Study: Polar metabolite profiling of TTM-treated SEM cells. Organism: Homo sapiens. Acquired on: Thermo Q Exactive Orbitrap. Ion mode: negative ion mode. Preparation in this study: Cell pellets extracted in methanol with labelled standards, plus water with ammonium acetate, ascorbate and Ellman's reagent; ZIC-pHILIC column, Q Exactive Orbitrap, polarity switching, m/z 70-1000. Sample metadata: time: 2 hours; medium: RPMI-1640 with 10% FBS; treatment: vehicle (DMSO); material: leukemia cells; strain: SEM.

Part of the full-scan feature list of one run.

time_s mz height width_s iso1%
568 381.067 6.8e5 16 -
568 137.024 6.1e5 58 -
568 479.084 6.0e5 24 -
568 347.043 5.1e5 11 -
568 523.110 3.7e5 12 -
568 215.056 3.6e5 78 -
568 467.103 3.3e5 25 -
568 391.052 3.0e5 18 -
569 321.046 2.2e6 21 -
569 356.062 1.9e6 16 16
569 291.072 1.1e6 28 -
569 254.066 1.0e6 13 -
569 448.077 9.1e5 16 -
569 243.050 8.9e5 65 -
569 339.057 8.8e5 23 -
569 288.072 7.0e5 52 -
569 154.999 6.3e5 22 -
569 444.078 6.0e5 20 -
569 313.056 5.7e5 38 -
569 344.062 5.7e5 31 -
569 427.035 5.0e5 13 -
569 331.030 4.6e5 31 -
569 336.093 4.2e5 45 -
569 354.047 3.6e5 12 -
569 465.088 3.4e5 18 -
569 405.084 3.4e5 16 -
569 436.109 3.3e5 15 -
569 284.077 3.1e5 18 -
570 199.024 3.8e6 47 9
570 74.025 3.5e6 17 -
570 384.057 2.1e6 14 19
570 259.045 1.9e6 82 -
570 309.082 1.8e6 52 -
570 299.040 1.7e6 23 -
570 271.045 1.6e6 20 -
570 273.061 1.5e6 22 -
570 153.019 1.3e6 35 -
570 173.009 1.2e6 18 -
570 389.072 7.8e5 36 -
570 139.003 6.8e5 37 -
570 241.035 6.6e5 39 -
570 364.088 6.5e5 24 -
570 337.041 6.2e5 39 -
570 258.061 5.9e5 26 -
570 296.098 5.6e5 31 -
570 167.993 5.3e5 23 -
570 331.055 5.0e5 8 -
570 435.077 5.0e5 60 -
570 345.082 4.7e5 15 -
570 383.083 4.1e5 6 -
570 260.041 4.1e5 16 -
570 268.046 4.1e5 77 -
570 213.004 3.7e5 16 -
570 463.108 3.5e5 10 -
570 109.029 3.5e5 83 -
571 198.040 3.4e6 25 -
571 381.104 2.9e6 21 16
571 393.067 2.9e6 39 -
571 449.074 2.8e6 15 18
571 214.048 2.7e6 10 -
571 152.059 2.5e6 11 -
571 377.072 2.5e6 31 -
571 317.051 2.4e6 24 12
571 205.035 2.0e6 25 -
571 309.046 1.9e6 24 -
571 249.061 1.5e6 24 -
571 367.088 1.5e6 24 -
571 240.051 1.2e6 17 -
571 375.057 1.2e6 80 -
571 183.029 1.1e6 20 -
571 395.083 1.1e6 60 -
571 257.030 1.1e6 70 -
571 272.041 1.0e6 26 -
571 351.057 1.0e6 28 -
571 301.056 9.7e5 68 -
571 147.043 9.6e5 11 -
571 405.067 8.9e5 52 -
571 328.067 8.0e5 17 -
571 322.077 7.9e5 65 -
571 219.014 7.6e5 16 -
571 239.019 7.5e5 20 -
571 417.067 6.8e5 24 -
571 437.093 6.3e5 43 -
571 124.004 6.2e5 31 -
571 330.083 6.2e5 33 -
571 371.062 6.1e5 26 -
571 420.095 5.9e5 16 -
571 202.011 5.8e5 17 -
571 311.040 5.6e5 43 -
571 208.046 5.4e5 7 -
571 341.051 5.3e5 45 -
571 245.049 5.2e5 21 -
571 283.045 5.2e5 32 -
571 279.071 5.0e5 14 -
571 388.088 5.0e5 39 -
571 254.030 4.8e5 32 -
571 224.020 4.7e5 42 -
571 201.981 4.7e5 159 -
571 421.099 4.6e5 25 -
571 425.094 4.6e5 22 -
